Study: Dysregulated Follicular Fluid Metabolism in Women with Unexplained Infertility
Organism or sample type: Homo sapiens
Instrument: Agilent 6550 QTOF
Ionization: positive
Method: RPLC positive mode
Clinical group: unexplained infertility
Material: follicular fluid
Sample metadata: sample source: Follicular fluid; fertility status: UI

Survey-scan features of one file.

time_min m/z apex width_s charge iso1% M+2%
1.41 159.0884 1.8e3 28 - - -
1.41 201.1211 1.1e3 25 - - -
1.41 131.9290 1.1e3 32 - - -
1.47 218.1119 9.9e3 30 - - -
1.47 129.0655 8.6e3 18 - - -
1.47 188.1743 5.2e3 21 - - -
1.47 256.1174 4.7e3 31 - - -
1.47 183.0999 3.8e3 14 - - -
1.47 276.1420 3.4e3 21 - - -
1.47 220.0954 2.4e3 35 - - -
1.47 130.0647 2.4e3 20 - - -
1.47 260.1117 2.2e3 25 - - -
1.47 201.1002 1.9e3 20 - - -
1.47 206.1370 1.4e3 14 - - -
1.47 276.1194 1.3e3 31 - - -
1.47 176.0692 1.2e3 21 - - -
1.47 336.1433 9.1e2 30 - - -
1.47 314.1229 8.9e2 28 - - -
1.52 162.0541 1.0e4 35 1 21 -
1.52 100.0752 8.9e3 35 - - -
1.52 182.0797 7.2e3 40 - - -
1.52 104.1065 6.8e3 17 - - -
1.52 128.0708 6.8e3 40 - - -
1.52 210.0744 6.8e3 27 - - -
1.52 132.0435 6.7e3 18 - - -
1.52 240.1212 6.2e3 32 - - -
1.52 228.1224 6.1e3 31 - - -
1.52 188.0897 5.7e3 17 - - -
1.52 246.1321 5.6e3 22 - - -
1.52 158.0758 5.5e3 20 - - -
1.52 144.0651 5.1e3 9 - - -
1.52 169.0162 5.0e3 13 - - -
1.52 174.1115 5.0e3 20 - - -
1.52 169.0852 4.9e3 37 - - -
1.52 229.1174 4.5e3 22 - - -
1.52 171.1480 4.3e3 13 - - -
1.52 214.1067 4.0e3 28 - - -
1.52 229.1531 3.8e3 17 - - -
1.52 254.1025 3.7e3 16 - - -
1.52 149.0593 3.5e3 27 - - -
1.52 314.1580 3.5e3 32 - - -
1.52 241.1076 3.5e3 35 - - -
1.52 232.1168 3.4e3 33 - - -
1.52 238.1056 3.3e3 23 - - -
1.52 247.1065 2.7e3 25 - - -
1.52 230.1047 2.5e3 16 - - -
1.52 269.1113 2.5e3 27 - - -
1.52 131.0485 2.3e3 20 - - -
1.52 310.1271 2.0e3 31 - - -
1.52 239.0985 2.0e3 27 - - -
1.52 204.1216 1.8e3 20 - - -
1.52 247.1293 1.7e3 21 - - -
1.52 172.1320 1.6e3 22 - - -
1.52 189.1243 1.4e3 35 - - -
1.52 231.1686 1.3e3 18 - - -
1.52 234.1112 1.3e3 18 - - -
1.52 295.1256 1.2e3 35 - - -
1.52 302.1586 1.2e3 85 - - -
1.52 334.1259 1.1e3 22 - - -
1.52 214.0801 9.3e2 17 - - -
1.52 290.1575 8.2e2 27 - - -
1.52 341.1629 7.8e2 16 - - -
1.56 152.0698 1.8e4 33 - - -
1.56 184.0625 1.5e4 13 - - -
1.56 158.1164 1.3e4 13 - - -
1.56 184.0961 1.2e4 32 - - -
1.56 286.1418 1.1e4 27 1 18 31
1.56 123.0800 7.4e3 51 - - -
1.56 121.0630 7.1e3 21 - - -
1.56 142.0856 7.1e3 22 - - -
1.56 136.0739 6.6e3 27 - - -
1.56 285.1301 5.8e3 18 - - -
1.56 186.1108 5.4e3 25 - - -
1.56 127.0847 5.3e3 13 - - -
1.56 270.1334 5.1e3 27 - - -
1.56 109.0748 5.1e3 16 - - -
1.56 273.1536 4.9e3 16 - - -
1.56 224.0895 4.8e3 33 - - -
1.56 185.0906 4.5e3 17 - - -
1.56 242.1012 4.3e3 35 - - -
1.56 213.1203 4.2e3 27 - - -
1.56 298.0953 4.2e3 20 - - -
1.56 160.0527 4.2e3 16 - - -
1.56 180.1010 3.9e3 116 - - -
1.56 199.1072 3.8e3 27 - - -
1.56 283.1167 3.7e3 18 - - -
1.56 226.1063 3.7e3 31 - - -
1.56 194.0805 3.5e3 32 - - -
1.56 206.0795 3.5e3 28 - - -
1.56 221.0153 3.2e3 26 - - -
1.56 193.0849 3.2e3 27 - - -
1.56 135.0448 2.8e3 39 - - -
1.56 203.1380 2.5e3 13 - - -
1.56 260.1476 2.4e3 41 - - -
1.56 176.1267 2.3e3 26 - - -
1.56 230.1375 2.2e3 35 - - -
1.56 266.1013 2.1e3 40 - - -
1.56 180.0656 2.0e3 35 - - -
1.56 300.1433 1.9e3 18 - - -
1.56 264.1223 1.9e3 27 - - -
1.56 280.1170 1.9e3 30 - - -
1.56 161.0588 1.8e3 35 - - -
1.56 299.1566 1.8e3 35 - - -
1.56 110.0964 1.6e3 27 - - -
1.56 294.1317 1.6e3 29 - - -
1.56 148.0952 1.6e3 35 - - -
1.56 119.1052 1.5e3 22 - - -
1.56 319.1296 1.4e3 18 - - -
1.56 140.1056 1.4e3 27 - - -
1.56 320.1476 1.3e3 29 - - -
1.56 216.1570 1.3e3 18 - - -
1.56 281.1062 1.3e3 29 - - -
1.56 251.0966 1.2e3 22 - - -
1.56 207.0752 1.2e3 38 - - -
1.56 314.0903 1.2e3 13 - - -
1.56 160.0732 1.2e3 32 - - -
1.56 208.0577 1.2e3 24 - - -
1.56 294.0956 1.2e3 20 - - -
1.56 340.1388 1.1e3 39 - - -
1.56 262.1043 1.1e3 39 - - -
1.56 354.1529 1.1e3 23 - - -
1.56 145.0678 1.1e3 22 - - -
1.56 330.1536 1.1e3 35 - - -
1.56 326.1581 1.1e3 24 - - -
1.56 260.0916 1.0e3 30 - - -
1.56 324.1445 1.0e3 27 - - -
1.56 309.1358 9.9e2 13 - - -
1.56 216.0939 9.9e2 16 - - -
1.56 219.1326 9.0e2 22 - - -
1.56 344.1691 7.9e2 44 - - -
1.63 288.0397 1.8e4 13 1 20 7
1.63 154.0862 1.5e4 22 - - -
1.63 138.0903 1.3e4 18 - - -
1.63 126.0908 1.2e4 20 - - -
1.63 196.0946 1.1e4 22 - - -
1.63 164.0189 1.1e4 18 1 13 -
1.63 533.0228 9.1e3 13 - - -
1.63 210.1112 6.4e3 33 - - -
1.63 133.0280 5.8e3 18 - - -
1.63 352.0011 5.7e3 13 - - -
1.63 200.1268 5.6e3 23 - - -
1.63 321.0365 5.3e3 13 - - -
1.63 320.0290 4.7e3 13 - - -
1.63 209.0875 4.5e3 18 - - -
1.63 148.0777 4.2e3 18 - - -
1.63 150.0756 4.1e3 35 - - -
1.63 245.0401 3.9e3 13 - - -
1.63 150.0894 3.2e3 40 - - -
1.63 278.0172 3.0e3 18 - - -
1.63 272.1475 3.0e3 32 - - -
1.63 105.0332 2.5e3 18 - - -
1.63 181.0953 2.4e3 37 - - -
1.63 264.0839 2.4e3 23 - - -
1.63 424.9643 2.3e3 13 - - -
1.63 409.9599 2.3e3 13 - - -
1.63 223.0994 2.0e3 33 - - -
1.63 312.1419 1.8e3 32 - - -
1.63 316.0344 1.8e3 13 - - -
1.63 219.9756 1.7e3 13 - - -
1.63 222.0769 1.7e3 16 - - -
1.63 250.1063 1.7e3 27 - - -
1.63 221.0887 1.6e3 33 - - -
1.63 113.9630 1.6e3 76 - - -
1.63 296.0415 1.6e3 26 - - -
1.63 259.0562 1.4e3 18 - - -
1.63 387.9882 1.4e3 13 - - -
1.63 251.0924 1.4e3 25 - - -
1.63 262.0406 1.3e3 30 - - -
1.63 234.0830 1.3e3 25 - - -
1.63 287.0883 1.2e3 27 - - -
1.63 278.1026 1.2e3 22 - - -
1.63 228.0919 1.2e3 20 - - -
1.63 219.1361 1.1e3 20 - - -
1.63 247.0551 1.0e3 18 - - -
1.63 298.0399 9.9e2 20 - - -
1.63 202.0850 9.4e2 64 - - -
1.63 290.1010 9.3e2 23 - - -
1.63 308.1460 8.3e2 24 - - -
1.69 102.0909 9.3e3 20 - - -
1.69 296.1351 7.7e3 16 1 25 -
1.69 141.0646 7.1e3 18 - - -
1.69 134.0623 6.9e3 18 - - -
1.69 267.1209 3.9e3 26 - - -
1.69 208.0958 3.0e3 32 - - -
1.69 160.0360 2.8e3 14 - - -
1.69 274.1621 2.7e3 22 - - -
1.69 209.1172 2.4e3 27 - - -
1.69 289.0886 2.3e3 20 - - -
1.69 212.0997 2.2e3 14 - - -
1.69 284.1476 2.0e3 41 - - -
1.69 223.1038 2.0e3 33 - - -
1.69 433.0345 1.9e3 13 - - -
1.69 145.0406 1.7e3 20 - - -
1.69 223.0137 1.5e3 24 - - -
1.69 266.1369 1.5e3 33 - - -
1.69 236.1267 1.5e3 13 - - -
1.69 179.9896 1.4e3 26 - - -
1.69 203.0687 1.4e3 26 - - -
1.69 187.0556 1.3e3 14 - - -
1.69 299.1519 1.1e3 22 - - -
1.69 161.1017 1.0e3 14 - - -
1.69 237.1173 9.6e2 27 - - -
1.69 322.1307 9.1e2 42 - - -
1.74 231.0823 1.8e4 14 1 9 -
1.74 155.0806 1.7e4 14 - - -
1.74 211.1037 1.2e4 33 - - -
1.74 144.1009 8.0e3 30 1 12 -
1.74 205.0955 7.3e3 22 - - -
1.74 122.0591 6.7e3 51 - - -
1.74 208.1530 5.0e3 26 - - -
1.74 225.1179 2.5e3 31 - - -
1.74 118.0320 1.9e3 22 - - -
1.74 330.1884 1.6e3 17 - - -
1.74 244.1509 1.6e3 26 - - -
1.74 190.0857 1.5e3 31 - - -
1.74 228.1568 1.4e3 33 - - -
1.74 103.0384 1.4e3 20 - - -
1.74 166.0487 8.8e2 16 - - -
1.78 130.0854 1.8e4 14 1 16 -
1.78 266.1582 1.2e4 14 1 13 -
1.78 216.1219 6.8e3 69 - - -
1.78 181.0713 4.3e3 23 - - -
1.78 149.0230 3.7e3 76 - - -
1.78 183.1090 3.4e3 16 - - -
1.78 174.1475 2.0e3 24 - - -
1.78 189.0504 1.8e3 17 - - -
1.78 171.1039 1.8e3 25 - - -
1.78 174.0544 1.8e3 22 - - -
1.78 218.1519 1.8e3 16 - - -
1.78 234.1314 1.3e3 45 - - -
1.78 302.1029 1.2e3 26 - - -
1.78 186.1472 1.1e3 30 - - -
1.78 204.1014 9.0e2 14 - - -
1.86 141.1000 3.9e3 24 - - -
1.86 315.1895 9.6e2 17 - - -
1.86 113.0235 6.4e2 34 - - -
1.91 146.1168 1.7e3 20 - - -
1.91 172.0386 1.6e3 20 - - -
1.96 137.0953 1.4e3 42 - - -
1.96 203.9994 8.7e2 15 - - -
1.96 242.9424 4.7e2 15 - - -
2.03 258.1687 5.9e3 24 1 17 -
2.03 116.0161 2.8e3 22 - - -
2.03 261.1238 2.6e3 64 - - -
2.03 241.1043 2.3e3 14 - - -
2.03 184.0725 1.8e3 14 - - -
2.03 160.1055 1.5e3 9 - - -
2.03 293.0842 8.1e2 17 - - -
2.06 111.0801 1.8e4 57 - - -
2.06 188.1270 4.1e3 31 1 19 -
2.06 280.0904 3.2e3 7 - - -
2.06 165.0541 8.1e2 23 - - -
2.06 169.0669 7.7e2 20 - - -
2.06 315.0124 7.2e2 107 - - -
2.06 185.1636 5.4e2 14 - - -
2.06 275.0470 4.3e2 14 - - -
2.10 112.0985 2.5e3 14 - - -
2.10 100.0461 8.1e2 21 - - -
2.10 254.1015 5.7e2 14 - - -
2.11 245.1389 1.7e3 51 - - -
2.11 199.0006 1.3e3 163 - - -
2.11 133.9275 4.5e2 14 - - -
2.15 182.1163 7.0e3 21 - - -
2.15 227.1367 6.0e3 31 - - -
2.15 148.1133 1.3e3 25 - - -
2.15 232.1274 1.3e3 19 - - -
2.15 120.1004 1.1e3 36 - - -
2.15 189.9908 5.4e2 25 - - -
2.19 231.1350 7.2e2 23 - - -
2.27 123.0903 1.3e4 13 - - -
2.27 197.1272 1.3e4 18 - - -
2.27 198.1120 1.2e4 64 - - -
2.27 148.0384 1.2e4 40 - - -
2.27 121.0418 8.7e3 23 - - -
2.27 137.1054 6.1e3 16 - - -
2.27 191.1278 4.6e3 18 - - -
2.27 200.1631 3.6e3 40 - - -
2.27 233.0981 2.5e3 36 - - -
2.27 195.1362 2.2e3 34 - - -
2.27 253.1414 1.6e3 29 - - -
2.27 172.1321 1.5e3 35 - - -
2.27 134.1164 1.4e3 18 - - -
2.27 266.1401 1.4e3 17 - - -
2.27 304.1153 1.2e3 16 - - -
2.27 291.1259 1.1e3 18 - - -
2.27 115.0738 8.5e2 25 - - -
2.27 248.1247 8.3e2 18 - - -
2.27 186.0683 7.6e2 27 - - -
2.27 293.1131 7.5e2 18 - - -
2.27 170.0203 7.5e2 17 - - -
2.27 202.0453 7.0e2 25 - - -
2.27 206.9856 5.5e2 25 - - -
2.30 170.0801 1.8e4 21 1 10 -
2.30 254.1596 1.5e4 18 1 14 -
2.30 219.0794 8.0e3 44 - - -
2.30 121.0639 7.8e3 21 - - -
2.30 142.0956 7.1e3 13 - - -
2.30 179.0664 6.8e3 41 - - -
2.30 163.0385 5.9e3 31 - - -
2.30 196.0958 5.8e3 23 - - -
2.30 170.1163 5.4e3 35 - - -
2.30 192.1022 5.3e3 23 - - -
2.30 142.0860 5.0e3 26 - - -
2.30 203.0798 4.1e3 29 - - -
2.30 232.0966 3.9e3 21 - - -
2.30 209.0787 3.7e3 48 - - -
2.30 192.0628 3.6e3 21 - - -
2.30 174.1211 3.0e3 14 - - -
2.30 226.1419 2.9e3 61 - - -
2.30 211.1530 2.9e3 21 - - -
2.30 323.0934 2.7e3 18 - - -
2.30 215.1334 2.6e3 13 - - -
2.30 328.1729 2.6e3 38 - - -
2.30 296.1473 2.3e3 60 - - -
2.30 197.0781 2.3e3 16 - - -
2.30 254.1375 2.2e3 63 - - -
2.30 171.0620 2.1e3 21 - - -
2.30 245.0983 2.1e3 23 - - -
2.30 229.1628 2.0e3 11 - - -
2.30 144.0469 1.8e3 11 - - -
2.30 314.1579 1.7e3 42 - - -
2.30 393.2278 1.7e3 21 2 34 -
2.30 143.1155 1.5e3 11 - - -
2.30 263.0903 1.5e3 61 - - -
2.30 189.0685 1.5e3 47 - - -
2.30 271.1164 1.4e3 23 - - -
2.30 241.1188 1.3e3 29 - - -
2.30 330.1888 1.3e3 50 - - -
2.30 213.0753 1.3e3 36 - - -
2.30 202.1058 1.2e3 43 - - -
2.30 246.1319 1.1e3 26 - - -
2.30 176.0702 1.1e3 25 - - -
2.30 237.0762 1.0e3 24 - - -
2.30 172.0568 9.9e2 109 - - -
2.30 336.1441 9.9e2 47 - - -
2.30 101.1062 9.7e2 13 - - -
2.30 286.1049 9.6e2 32 - - -
2.30 290.1568 8.8e2 23 - - -
2.30 340.1749 8.6e2 47 - - -
2.30 306.1326 7.7e2 20 - - -
2.30 287.0872 7.7e2 26 - - -
2.30 257.0617 7.0e2 31 - - -
2.30 352.1733 6.9e2 60 - - -
2.30 155.0356 5.7e2 23 - - -
2.34 183.0989 1.7e4 23 - - -
2.34 183.1089 1.1e4 26 - - -
2.34 114.0656 8.0e3 33 - - -
2.34 191.0838 7.0e3 33 - - -
2.34 128.0701 5.8e3 21 - - -
2.34 174.0900 5.1e3 18 - - -
2.34 125.0590 2.8e3 66 - - -
2.34 116.0694 2.8e3 11 - - -
2.34 120.0817 2.8e3 43 - - -
2.34 132.0774 2.5e3 67 - - -
2.34 247.1101 2.4e3 33 - - -
2.34 185.1261 2.2e3 47 - - -
2.34 264.1229 2.2e3 36 - - -
2.34 115.0325 1.7e3 16 - - -
2.34 243.1018 1.4e3 76 - - -
2.34 119.0595 1.3e3 59 - - -
2.34 232.1519 1.1e3 50 - - -
2.34 218.0804 1.1e3 11 - - -
2.34 145.0653 1.1e3 36 - - -
2.34 254.1054 1.1e3 21 - - -
2.34 297.1421 1.1e3 14 - - -
2.34 235.0716 1.1e3 23 - - -
2.34 214.0836 9.6e2 38 - - -
2.34 287.1519 9.4e2 26 - - -
2.34 338.1576 8.5e2 75 - - -
2.34 177.1259 8.3e2 18 - - -
2.34 204.0758 8.2e2 30 - - -
2.34 281.0995 7.8e2 36 - - -
2.34 278.1021 7.4e2 40 - - -
2.34 323.1497 7.0e2 33 - - -
2.34 290.1025 7.0e2 26 - - -
2.34 298.0955 6.2e2 18 - - -
2.34 295.1590 6.1e2 18 - - -
2.34 360.1445 5.7e2 15 - - -
2.37 125.0957 1.3e4 47 - - -
2.37 107.0848 8.8e3 40 - - -
2.37 225.1217 8.3e3 22 - - -
2.37 155.0803 4.2e3 21 - - -
2.37 150.1110 2.3e3 65 - - -
2.37 141.0914 2.1e3 50 - - -
2.37 266.1377 1.9e3 63 - - -
2.37 212.0932 1.3e3 18 - - -
2.37 106.0668 1.3e3 38 - - -
2.37 276.1219 9.9e2 18 - - -
2.37 297.1793 6.6e2 21 - - -
2.37 334.1262 6.0e2 25 - - -
2.37 330.1500 5.8e2 23 - - -
2.45 229.0392 1.1e4 26 1 13 7
2.45 112.0756 1.0e4 33 - - -
2.45 181.0943 8.6e3 52 - - -
2.45 224.1267 8.1e3 63 - - -
2.45 192.1583 7.2e3 19 - - -
2.45 136.0840 3.3e3 51 - - -
2.45 280.1524 2.7e3 27 - - -
2.45 228.1228 2.6e3 61 - - -
2.45 149.0655 2.5e3 22 - - -
